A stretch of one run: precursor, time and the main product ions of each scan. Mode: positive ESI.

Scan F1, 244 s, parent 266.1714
(266.1753 100) (241.0213 18) (226.0674 14) (219.1697 10) (203.9406 9) (133.0671 7) (123.9827 14)

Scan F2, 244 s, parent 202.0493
(169.0879 100) (114.0372 59)

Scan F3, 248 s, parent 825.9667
(825.9686 100) (749.8079 10) (693.9392 11) (581.9818 10) (469.9170 10) (377.9023 8) (339.8968 16) (320.9349 9) (246.9107 10) (245.8856 10)

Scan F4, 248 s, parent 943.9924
(943.9891 100) (866.5272 7) (789.9915 8) (397.1519 7) (344.1782 13) (253.2097 7) (228.9785 11) (218.1287 7) (128.0876 10) (120.0774 11)

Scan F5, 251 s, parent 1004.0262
(995.0467 17) (944.9775 65) (944.0048 100) (881.1072 18) (654.1663 13) (612.2760 15) (447.8110 17) (345.1394 21) (185.0887 16) (141.0542 15)

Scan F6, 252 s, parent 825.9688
(825.9703 100) (581.9369 11) (472.9170 7) (469.9282 13) (337.9017 10) (297.9369 8) (263.9125 11) (245.8902 11) (203.0909 8) (175.9786 7)

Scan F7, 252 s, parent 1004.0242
(945.0419 10) (944.9898 21) (943.9857 100) (821.4388 9) (754.0146 10) (455.2378 8) (407.0757 9) (295.1364 8) (247.1306 13) (229.1570 9)

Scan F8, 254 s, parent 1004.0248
(971.4729 8) (944.9901 19) (943.9951 100) (933.5120 10) (859.4642 10) (837.9586 10) (657.2409 11) (653.7853 11) (511.2393 16) (205.1075 12)

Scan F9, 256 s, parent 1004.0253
(944.9727 9) (944.0797 10) (943.9923 100) (741.2089 9) (737.2010 12) (607.2987 7) (419.1843 9) (357.7917 7) (211.0733 8) (208.1073 11)

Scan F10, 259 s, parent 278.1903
(261.2160 24) (261.1752 23) (233.1297 100) (219.1341 41) (213.9146 22) (191.0898 40) (167.0365 32) (155.0866 31) (91.0537 45)

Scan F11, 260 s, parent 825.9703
(825.9700 100) (583.9218 7) (581.9295 9) (469.9103 10) (412.9443 7) (358.9312 7) (335.9135 9) (263.9020 10) (245.8902 22) (236.9678 8)

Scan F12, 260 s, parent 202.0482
(202.0473 100) (185.0976 13) (87.0167 13)

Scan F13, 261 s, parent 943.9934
(943.9888 100) (883.9022 6) (837.9321 8) (822.8168 9) (790.9791 6) (785.3743 7) (643.8198 8) (624.2594 8) (545.0428 8) (399.8311 6)

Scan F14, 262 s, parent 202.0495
(202.0456 100) (182.9612 7) (137.1220 12)

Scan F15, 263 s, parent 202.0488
(202.0472 100) (182.0461 6) (156.0448 10) (117.0896 14) (84.0848 20)

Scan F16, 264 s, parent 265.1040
(265.1051 100) (249.1621 14) (247.2431 13) (194.9096 9) (177.1226 10) (114.0610 8) (113.0545 10) (98.0458 6)

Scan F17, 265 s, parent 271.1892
(271.1904 100) (254.2436 9) (237.0993 10) (229.2137 10) (215.0917 10) (182.0501 9)

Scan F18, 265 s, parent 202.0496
(202.0519 100) (171.0781 9) (159.9686 10) (99.0817 11)

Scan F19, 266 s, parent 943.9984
(943.9946 100) (691.8317 10) (635.2057 8) (521.1890 10) (494.9412 10) (481.0907 10) (428.1948 7) (398.1870 11) (260.8672 9) (168.9674 10)

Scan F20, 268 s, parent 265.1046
(265.1044 100) (263.2460 6) (263.1404 7) (249.1914 7) (234.1351 8) (208.0931 2)

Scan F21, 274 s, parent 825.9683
(825.9625 100) (693.9431 13) (644.0157 8) (469.9178 11) (451.9276 11) (415.1128 9) (358.8892 8) (263.9018 12) (250.9072 9) (244.1485 8)

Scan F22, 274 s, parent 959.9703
(959.9637 100) (957.9774 24) (704.9506 13) (638.3647 12) (614.4082 11) (584.8124 15) (496.9731 11) (405.1967 18) (236.9220 10) (163.0323 11)

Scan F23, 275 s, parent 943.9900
(943.9838 100) (850.6741 7) (831.9421 6) (813.3643 7) (644.8137 7) (565.2729 7) (518.7277 6) (434.2297 7) (412.7840 9) (141.0551 13)

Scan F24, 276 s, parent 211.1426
(211.1413 100) (195.1076 28)

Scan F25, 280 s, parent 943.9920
(943.9821 100) (750.9587 10) (728.9800 10) (689.9500 11) (568.2406 12) (524.7938 9) (496.8112 10) (475.1588 16) (423.3201 17) (176.9729 13)

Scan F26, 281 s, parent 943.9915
(943.9958 100) (546.5798 8) (442.3582 9) (441.3959 14) (441.3602 8) (439.1818 9) (424.3741 9) (203.1790 12) (201.1679 8) (159.0277 8)

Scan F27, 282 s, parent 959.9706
(959.9621 100) (958.0098 15) (713.9616 8) (500.7269 12) (480.5023 10) (412.9857 9) (351.7738 8) (309.1710 9) (258.9089 9) (247.0825 8)

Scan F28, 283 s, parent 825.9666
(825.9678 100) (822.0270 8) (693.9911 14) (583.9381 8) (581.9346 14) (470.8665 8) (469.9177 13) (433.9301 10) (259.9409 8) (245.8915 18)

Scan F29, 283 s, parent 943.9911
(943.9862 100) (729.0208 6) (635.4145 5) (619.4294 16) (441.3753 6) (423.3546 5) (353.1427 5) (291.1010 6) (215.1852 6) (201.1637 5)

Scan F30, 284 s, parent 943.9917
(943.9944 100) (910.8370 8) (749.2814 3) (719.0961 12) (605.4360 7) (460.2953 9) (389.7440 12) (200.1066 16)

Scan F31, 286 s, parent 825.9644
(825.9666 100) (581.9244 8) (581.8315 6) (537.4781 8) (359.9049 8) (337.8994 8) (324.9261 8) (263.9015 12) (254.9399 6) (245.8900 12)

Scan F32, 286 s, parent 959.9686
(959.9604 100) (958.0041 24) (944.3832 12) (843.9885 11) (825.9967 10) (565.8812 7) (444.9344 10) (424.4876 16) (382.1742 9) (353.1557 9)

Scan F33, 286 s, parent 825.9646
(825.9656 100) (694.9556 7) (693.9313 8) (579.9319 7) (266.8819 10) (247.8772 7) (246.8855 12) (245.8883 8) (229.9202 7) (164.9294 8)

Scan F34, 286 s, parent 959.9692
(959.9788 100) (957.9839 70) (900.9818 19) (537.1653 25) (516.9175 21) (510.1365 16) (416.1353 16) (341.2311 17) (251.1758 20) (156.0830 29)

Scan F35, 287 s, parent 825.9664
(825.9711 100) (695.9238 7) (693.9481 9) (608.0992 8) (469.9094 13) (319.9276 12) (254.9227 10) (245.8920 10) (226.9137 8) (191.9561 8)

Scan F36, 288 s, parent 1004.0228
(944.9965 27) (943.9921 100) (943.8885 11) (943.7893 8) (804.9933 9) (661.1175 8) (589.4049 9) (173.0879 9) (155.0690 10) (80.9478 11)

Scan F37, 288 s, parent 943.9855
(943.9941 100) (898.0733 8) (883.1835 7) (805.8901 16) (711.0759 9) (667.8936 9) (634.6783 10) (606.9681 8) (277.1379 10) (228.1355 9)

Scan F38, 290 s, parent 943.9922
(943.9991 100) (900.0383 4) (846.0613 5) (773.1396 5) (727.2722 5) (723.0486 6) (667.1360 7) (643.9947 6) (624.2137 6) (372.8438 8)

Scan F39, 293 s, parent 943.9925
(943.9910 100) (533.0756 7) (421.3494 7) (411.0963 9) (295.1628 7) (272.8449 11) (269.0477 8) (256.9710 6) (215.1309 7) (161.1153 7)

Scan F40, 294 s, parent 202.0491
(202.0508 100) (183.0061 13) (143.9927 9) (89.9623 9)

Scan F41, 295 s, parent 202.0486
(202.0465 100) (162.0085 11) (148.9775 13) (135.9865 15) (115.9780 14) (87.0325 19)

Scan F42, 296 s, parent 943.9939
(943.9973 100) (908.0043 10) (875.9745 10) (839.0337 15) (506.3142 7) (398.8852 10) (260.1016 6) (207.0920 8) (193.1652 10) (118.9702 8)

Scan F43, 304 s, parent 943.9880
(943.9941 100) (941.3130 5) (920.9232 7) (919.9661 6) (848.8656 7) (604.7272 5) (562.9805 7) (525.3562 12) (389.1954 7) (229.0937 10)

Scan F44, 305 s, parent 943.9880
(943.9781 100) (941.1143 10) (900.8923 12) (662.9285 11) (565.9647 14) (509.1584 10) (331.2354 13) (311.2514 13) (309.9747 16) (243.0263 17)

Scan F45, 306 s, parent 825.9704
(825.9608 100) (653.9135 9) (583.9589 9) (581.9337 16) (491.0539 9) (343.1976 9) (339.1861 9) (337.8954 9) (247.8936 10) (241.9261 12)

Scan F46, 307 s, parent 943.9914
(943.9985 100) (903.2770 6) (732.9500 6) (695.2840 7) (674.6654 4) (599.0503 5) (450.7577 6) (222.8997 6) (164.9195 7) (81.0392 12)

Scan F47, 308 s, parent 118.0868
(118.0862 100) (89.0456 15)

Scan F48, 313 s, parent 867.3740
(864.9365 3) (740.0435 4) (456.1702 5) (455.1680 13) (454.1695 21) (453.8123 3) (453.2458 3) (453.1665 100) (453.0911 8) (274.9889 4)

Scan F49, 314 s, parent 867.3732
(863.9410 5) (703.0010 4) (471.1812 5) (455.1659 18) (454.1668 33) (453.1662 100) (453.0776 4) (438.2131 5) (354.9942 4) (334.8719 6)

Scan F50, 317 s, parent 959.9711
(958.0216 100) (957.9727 61) (923.1866 28) (769.1141 23) (615.9072 22) (587.2029 19) (519.1652 19) (463.0625 24) (389.9677 19) (324.9271 25)

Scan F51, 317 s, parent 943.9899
(886.0513 55) (857.6011 76) (848.2863 55) (803.0016 69) (521.0123 37) (339.9156 100)

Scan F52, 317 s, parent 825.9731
(825.9741 100) (695.9471 12) (437.1946 9) (315.9081 8) (263.9040 7) (259.9083 7) (248.9102 9) (245.8943 12) (244.8886 10) (228.8796 7)

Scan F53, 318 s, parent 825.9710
(825.9628 100) (695.9365 7) (561.9048 6) (541.0901 7) (470.9472 7) (412.9187 7) (357.9036 11) (263.8980 8) (245.8960 18) (241.9601 6)

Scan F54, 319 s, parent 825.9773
(825.9690 100) (695.9370 23) (583.9174 12) (559.0259 13) (467.9215 12) (268.8719 14) (266.8833 16) (265.9092 17) (259.9341 11) (245.8945 22)

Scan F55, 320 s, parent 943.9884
(943.9960 100) (928.8590 8) (692.3542 8) (437.2073 12) (289.7820 10) (289.0165 6) (199.0673 9)

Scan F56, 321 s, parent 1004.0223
(945.0056 27) (944.0503 18) (943.9891 100) (943.9280 8) (825.9529 7) (500.8768 7) (404.1892 8) (359.2392 8) (291.0422 8) (133.9742 7)

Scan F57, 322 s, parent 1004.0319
(945.0058 35) (943.9921 100) (943.8972 12) (678.8840 10) (455.1328 12) (437.1966 9) (370.9727 10) (365.0047 9) (245.1422 13) (212.8523 9)

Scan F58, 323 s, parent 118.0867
(118.2254 5) (118.0854 100) (118.0464 19)

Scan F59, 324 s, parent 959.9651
(959.9648 100) (957.9826 15) (957.8578 21) (662.9960 16) (467.9494 23) (382.8404 19) (329.9066 14) (274.1602 16) (252.9403 15) (249.0309 22)

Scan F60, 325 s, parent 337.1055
(289.9550 100) (217.0835 85) (97.9674 100)

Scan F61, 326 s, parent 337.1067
(337.1093 100) (313.2142 7) (255.1333 14) (201.8783 7) (177.0744 8) (163.0363 10)

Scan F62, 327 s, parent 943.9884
(943.9866 100) (833.0295 6) (656.3203 6) (542.8193 9) (511.0770 9) (471.1453 7) (347.1605 8) (279.1334 11)

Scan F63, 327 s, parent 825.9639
(693.9671 82) (583.9303 81) (581.9808 77) (447.9227 71) (436.9458 70) (320.9851 77) (301.2281 87) (264.8929 100) (245.8923 73) (245.0170 70)

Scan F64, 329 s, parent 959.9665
(959.9702 100) (957.9932 38) (957.8117 13) (936.0594 11) (926.5029 10) (898.8673 10) (457.9061 10) (344.9142 13) (313.1982 14) (247.9402 10)

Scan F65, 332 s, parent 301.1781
(301.1789 100) (299.1424 11) (290.8154 4) (285.0001 11) (279.0741 14) (259.1678 9) (250.0523 11) (242.2872 14) (214.9705 10)

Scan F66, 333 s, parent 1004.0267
(944.9993 12) (943.9768 100) (886.9858 12) (727.2455 14) (687.9268 11) (476.0303 12) (433.0177 17) (315.1364 14) (301.0665 14) (173.0762 11)

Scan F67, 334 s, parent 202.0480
(202.0479 100) (180.0131 12) (177.9739 12) (113.0573 11)

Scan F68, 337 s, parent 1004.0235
(982.9916 8) (982.9434 5) (945.9953 11) (945.0814 6) (945.0108 16) (944.9676 11) (943.9853 100) (940.1614 5) (642.4097 9) (159.0645 10)

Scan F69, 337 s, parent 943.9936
(943.9920 100) (768.9615 7) (669.7761 9) (533.1255 6) (365.0000 5) (358.2137 5) (350.7540 3) (241.0326 7)

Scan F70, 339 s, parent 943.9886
(943.9965 100) (871.0120 3) (758.9133 6) (487.0021 4) (464.7319 7) (298.9675 8)

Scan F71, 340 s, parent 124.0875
(124.0871 100) (116.9803 11) (107.9493 17)

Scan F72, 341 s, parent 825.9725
(825.9662 100) (583.9221 20) (581.9227 11) (581.7923 9) (378.8947 9) (308.9007 12) (274.9610 8) (263.8922 11) (258.9657 10) (164.9359 9)

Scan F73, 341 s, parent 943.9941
(943.9990 100) (895.0997 4) (826.0712 7) (509.0232 7) (437.7271 9) (323.2524 7) (261.0164 6) (226.9457 12)

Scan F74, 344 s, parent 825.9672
(825.9743 100) (695.9395 6) (693.9429 7) (576.9666 9) (561.9132 10) (449.9196 8) (361.9394 6) (335.9048 7) (266.9258 7) (238.9599 9)

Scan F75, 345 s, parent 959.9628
(959.9689 100) (957.9823 25) (924.9537 14) (789.9307 13) (769.9514 11) (758.9665 13) (714.9565 12) (601.9495 14) (358.8030 15) (213.9482 14)

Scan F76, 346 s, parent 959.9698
(959.9620 100) (958.0031 38) (957.9135 21) (918.8061 16) (825.9681 15) (790.0081 30) (729.3144 16) (682.9468 16) (451.0257 26) (245.9476 19)

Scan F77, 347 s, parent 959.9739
(959.9785 100) (958.3936 14) (957.9945 24) (923.0857 8) (843.9904 7) (826.6584 10) (789.9897 10) (629.0097 12) (601.9568 14) (252.9131 9)

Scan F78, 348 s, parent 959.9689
(959.9639 100) (958.0002 21) (919.0322 17) (825.9994 22) (771.2816 19) (689.0261 15) (511.1783 22) (330.1163 20) (223.8947 18) (134.0713 17)

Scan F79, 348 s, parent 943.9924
(943.9927 100) (900.9583 4) (705.2148 4) (688.9035 5) (454.9290 5) (438.8894 6) (359.1887 4) (355.0683 7) (290.7915 4) (197.0352 4)

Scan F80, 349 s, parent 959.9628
(959.9568 100) (958.0405 33) (958.0002 29) (957.9647 21) (748.2140 19) (660.9731 20) (541.0186 19) (348.9811 28) (272.9704 19) (248.8998 27)

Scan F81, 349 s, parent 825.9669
(825.9562 100) (693.9360 15) (615.0046 14) (583.9413 17) (581.9388 19) (374.9071 11) (359.9054 10) (300.9398 10) (263.9048 11) (245.8834 10)

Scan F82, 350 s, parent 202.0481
(202.0480 100) (140.9924 11)

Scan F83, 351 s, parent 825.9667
(825.9679 100) (693.9469 7) (467.9291 6) (451.9040 6) (442.2588 6) (335.8890 6) (317.8850 8) (277.9064 9) (248.9081 7) (136.0079 6)

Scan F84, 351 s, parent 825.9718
(825.9620 100) (775.8167 9) (595.1531 10) (469.9388 13) (357.8988 9) (337.9070 10) (335.9023 9) (299.9312 8) (275.9127 9) (263.8990 9)

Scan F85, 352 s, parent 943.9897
(902.9821 34) (896.9537 55) (878.6432 41) (838.9189 39) (831.9237 100) (817.9553 61) (761.3314 78) (587.9271 53) (360.9231 77) (246.8289 47)

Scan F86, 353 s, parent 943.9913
(943.9863 100) (930.9996 6) (905.0442 5) (881.1161 14) (853.3539 5) (725.8928 7) (702.2899 14) (686.8424 9) (672.7830 14) (428.8525 14)

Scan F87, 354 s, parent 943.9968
(943.9984 100) (909.0145 4) (905.9741 5) (883.1299 7) (851.8721 5) (749.0618 5) (628.6517 5) (464.0232 5) (363.1748 5) (244.8477 5)

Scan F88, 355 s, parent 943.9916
(943.9925 100) (940.5081 8) (882.6609 14) (847.3550 18) (775.2408 11) (600.8524 13) (445.1630 8) (408.1725 14) (278.9502 19) (153.9301 16)

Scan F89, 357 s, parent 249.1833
(193.1158 81) (189.0250 100) (165.1124 76) (163.1539 54)

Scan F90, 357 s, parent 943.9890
(943.9828 100) (910.2053 6) (821.1239 9) (723.7657 9) (443.3222 7) (426.1503 5) (366.1582 13) (287.8107 9) (175.0343 9)

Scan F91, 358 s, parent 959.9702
(959.9611 100) (958.0028 23) (930.4091 13) (866.9330 9) (825.9637 11) (764.6344 10) (565.9936 16) (523.1275 10) (490.9465 18) (481.1396 10)

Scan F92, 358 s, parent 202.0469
(202.0487 100) (180.0157 13) (177.9814 7) (177.9586 11) (162.0087 7) (147.0021 9)

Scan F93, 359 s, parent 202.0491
(202.0500 100) (180.0180 18) (177.9735 17) (175.9583 20) (141.0556 8) (83.0196 11)

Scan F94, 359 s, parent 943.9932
(943.9825 100) (942.0906 11) (720.7300 7) (687.2880 8) (605.4371 10) (538.9820 10) (410.9508 8) (255.0535 7) (230.8552 9) (161.0176 11)

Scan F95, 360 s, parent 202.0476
(202.0468 100) (196.0040 5) (182.0439 8)

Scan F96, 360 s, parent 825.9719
(693.9681 50) (693.9095 49) (581.9340 100) (539.0544 53) (449.9171 53) (353.9134 72) (346.9482 79) (339.9304 59) (281.1008 54) (266.8995 79)

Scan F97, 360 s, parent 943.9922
(943.9839 100) (940.6521 9) (904.9131 11) (883.0673 3) (674.1579 6) (551.8607 7) (434.8995 9) (244.8693 12)

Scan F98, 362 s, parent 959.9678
(959.9758 100) (957.9877 40) (940.9921 18) (835.1068 12) (825.9774 9) (692.7366 8) (450.7527 13) (333.8663 11) (330.0446 21) (274.0757 21)

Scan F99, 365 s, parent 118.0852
(118.0872 100) (87.9185 26)

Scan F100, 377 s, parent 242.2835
(242.2867 100) (219.1897 10) (201.1859 11) (184.1758 6) (131.9745 8) (120.0870 11)

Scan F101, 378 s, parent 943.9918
(943.9906 100) (925.2252 6) (866.8337 9) (821.9648 7) (490.1573 9) (424.8709 11) (304.8858 11) (279.0644 13) (268.9535 7) (197.1246 15)

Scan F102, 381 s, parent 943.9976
(944.0032 100) (936.8333 11) (885.3036 8) (877.0566 7) (799.1818 10) (573.8978 11) (537.9354 21) (533.2228 12) (477.1308 7) (473.1282 17)

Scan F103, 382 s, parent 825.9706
(825.9654 100) (693.9601 13) (559.9514 11) (351.9380 11) (344.9415 11) (337.9001 19) (299.9264 11) (260.9404 12) (245.8995 14) (236.9612 14)

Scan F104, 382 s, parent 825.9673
(825.9682 100) (693.9427 14) (581.8987 11) (470.8375 11) (469.9272 16) (435.8040 10) (355.9301 12) (329.9759 10) (266.8840 12) (245.8863 12)

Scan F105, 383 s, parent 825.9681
(825.9708 100) (783.1212 8) (764.6288 10) (563.8654 12) (449.9098 18) (365.1597 11) (359.9057 8) (250.8957 9) (247.8870 11) (228.8806 10)

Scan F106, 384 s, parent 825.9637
(825.9675 100) (711.9767 7) (693.9348 8) (689.9860 7) (581.9312 8) (579.9454 10) (337.8956 8) (266.8879 13) (265.9052 7) (263.8993 10)

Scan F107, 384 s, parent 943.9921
(943.9933 100) (926.0928 10) (753.6305 9) (750.6407 11) (678.0944 14) (475.1236 11) (471.1241 7) (422.7644 12) (365.0002 11) (288.8841 10)

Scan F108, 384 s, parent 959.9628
(959.9638 100) (957.9973 36) (791.0273 17) (767.9545 13) (581.9534 18) (496.8072 20) (482.8743 18) (445.7028 13) (227.9756 14) (80.9449 22)

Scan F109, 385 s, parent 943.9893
(943.9918 100) (854.6962 8) (844.9669 4) (824.9255 2) (805.7122 5) (545.7769 6) (354.8106 11) (294.8745 10) (265.8838 6) (164.9201 14)

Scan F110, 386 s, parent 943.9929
(943.9931 100) (841.9979 13) (764.7346 8) (548.8853 12) (479.2338 20) (409.7946 8) (318.7956 6) (222.8903 17) (205.0767 9)

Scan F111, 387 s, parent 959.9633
(959.9625 100) (945.0828 10) (758.9821 11) (697.3306 13) (691.0089 13) (421.2299 16) (391.8229 19) (384.7760 10) (366.9365 15) (301.0281 11)

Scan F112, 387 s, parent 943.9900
(943.9951 100) (861.1211 5) (733.3326 5) (720.6450 5) (687.9241 7) (590.0891 7) (503.2252 8) (445.1217 5) (325.2308 7) (286.7447 4)

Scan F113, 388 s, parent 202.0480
(202.0476 100) (177.9761 11) (145.1210 17) (87.0259 13)

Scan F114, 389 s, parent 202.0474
(202.0486 100) (182.0468 15) (164.9279 16) (162.0167 7) (138.0452 8)

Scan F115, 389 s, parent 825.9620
(824.0021 31) (693.9519 100) (563.1169 25) (561.9305 41) (371.9249 23) (339.8848 27) (333.8939 24) (266.8877 39) (245.8963 48) (236.9595 30)

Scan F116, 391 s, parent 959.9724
(959.9603 100) (910.9417 20) (578.0193 14) (405.8824 11) (369.9832 20) (348.8277 14) (329.9556 18) (325.9761 22) (325.2283 14) (248.9122 15)

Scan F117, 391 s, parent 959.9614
(959.9669 100) (957.9898 29) (713.9648 12) (607.0616 10) (499.2020 15) (307.2276 12) (252.9356 9) (236.9938 9) (216.0908 17) (135.0287 15)

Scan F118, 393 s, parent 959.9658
(959.9610 100) (957.9988 13) (802.9291 11) (568.2435 14) (551.5019 8) (538.7319 16) (370.2202 17) (360.2375 10) (319.9247 11) (249.9929 9)

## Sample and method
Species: Staphylococcus aureus
Mass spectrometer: maXis
Preparation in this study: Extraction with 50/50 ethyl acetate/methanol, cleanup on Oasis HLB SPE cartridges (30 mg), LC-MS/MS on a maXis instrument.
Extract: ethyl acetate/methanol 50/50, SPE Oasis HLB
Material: bacterial isolate extract
Clinical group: atopic dermatitis
Data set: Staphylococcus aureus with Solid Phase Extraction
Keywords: metabolomics, LC-MS
